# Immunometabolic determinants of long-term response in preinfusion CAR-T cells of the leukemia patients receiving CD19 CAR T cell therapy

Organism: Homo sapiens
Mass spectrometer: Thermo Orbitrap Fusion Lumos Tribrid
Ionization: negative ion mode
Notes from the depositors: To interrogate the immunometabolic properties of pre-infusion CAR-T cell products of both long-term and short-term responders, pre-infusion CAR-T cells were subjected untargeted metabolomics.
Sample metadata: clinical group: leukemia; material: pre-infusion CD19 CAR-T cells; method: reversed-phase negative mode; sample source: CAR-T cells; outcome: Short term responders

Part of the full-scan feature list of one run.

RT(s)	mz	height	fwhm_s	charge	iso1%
62	774.942	8.6e4	5	-	-
62	732.957	8.4e4	3	-	-
62	488.997	8.3e4	3	-	-
62	858.925	8.2e4	4	-	-
62	433.035	7.8e4	4	-	-
62	736.922	6.0e4	4	-	-
62	595.205	5.3e4	2	-	-
63	857.159	3.3e5	3	1	26
63	673.019	3.0e5	3	-	-
63	493.039	2.8e5	4	-	-
63	197.818	2.7e5	9	-	-
63	202.043	2.5e5	6	-	-
63	321.810	2.5e5	7	-	-
63	292.925	2.1e5	4	-	-
63	348.972	1.8e5	7	-	-
63	977.119	1.5e5	3	-	-
63	507.994	1.3e5	3	-	-
63	553.060	1.2e5	3	-	-
63	355.090	1.2e5	4	-	-
63	550.998	1.2e5	4	-	-
63	213.804	1.2e5	5	-	-
63	218.933	9.8e4	5	-	-
63	208.812	9.3e4	6	-	-
63	576.990	8.5e4	3	-	-
63	184.987	8.3e4	5	-	-
63	168.992	7.9e4	5	-	-
63	265.825	7.3e4	5	-	-
63	546.978	7.3e4	3	-	-
63	609.108	7.3e4	4	-	-
63	383.810	6.7e4	5	-	-
63	835.178	6.1e4	2	-	-
63	390.736	6.1e4	4	-	-
63	178.940	6.0e4	4	-	-
63	401.096	5.6e4	3	-	-
63	319.813	3.5e5	7	-	-
63	481.970	2.4e5	4	1	24
63	381.813	2.3e5	5	-	-
63	457.031	2.3e5	4	-	-
63	158.926	2.0e5	6	-	-
63	565.953	1.3e5	5	-	-
63	225.829	1.2e5	11	-	-
63	587.125	1.0e5	3	-	-
63	181.040	8.9e4	4	-	-
63	543.972	8.0e4	4	-	-
63	605.972	7.8e4	4	-	-
63	371.085	7.2e4	6	-	-
63	326.991	6.9e4	5	-	-
63	330.881	5.4e4	5	-	-
64	173.843	3.7e5	9	-	-
64	117.929	2.5e5	2	-	-
64	245.044	2.0e5	6	-	-
64	178.835	1.5e5	8	-	-
64	211.831	1.1e5	8	-	-
64	241.759	8.3e4	7	-	-
64	255.816	7.7e4	5	-	-
64	420.652	7.2e4	4	-	-
64	544.979	6.9e4	3	-	-
64	208.838	5.9e4	5	-	-
64	198.194	5.7e4	3	-	-
64	260.768	5.3e4	8	-	-
65	202.048	3.0e5	5	-	-
65	316.709	2.6e5	9	-	-
65	314.712	1.8e5	9	-	-
65	437.072	1.7e5	5	-	-
65	318.706	1.5e5	9	-	-
65	211.002	9.6e4	9	-	-
65	161.876	8.5e4	10	-	-
65	141.869	8.0e4	10	-	-
65	497.024	6.3e4	6	-	-
65	405.793	5.2e4	8	-	-
65	305.818	1.6e5	13	-	-
65	284.844	1.1e5	9	-	-
66	197.799	4.2e5	12	-	-
66	165.035	2.3e5	4	-	-
66	300.050	8.4e4	8	-	-
66	425.777	5.4e4	7	-	-
66	341.795	1.3e5	12	-	-
66	195.826	1.3e5	11	-	-
66	480.186	9.1e4	3	-	-
66	363.777	9.1e4	12	-	-
66	345.081	7.6e4	3	-	-
66	295.738	7.1e4	6	-	-
66	286.843	6.2e4	9	-	-
67	117.929	3.9e5	3	-	-
67	195.821	2.4e5	10	-	-
67	199.796	2.0e5	11	-	-
67	199.818	1.7e5	6	-	-
67	188.867	1.3e5	8	-	-
67	523.079	8.1e4	3	-	-
67	320.703	5.7e4	8	-	-
67	343.792	8.4e4	9	-	-
67	388.762	8.0e4	7	-	-
67	168.833	6.5e4	8	-	-
67	159.846	5.7e4	8	-	-
67	202.802	5.3e4	4	-	-
67	354.782	5.2e4	6	-	-
68	164.840	2.4e5	10	-	-
68	222.843	1.3e5	12	-	-
68	166.837	1.2e5	7	-	-
68	316.855	1.1e5	11	-	-
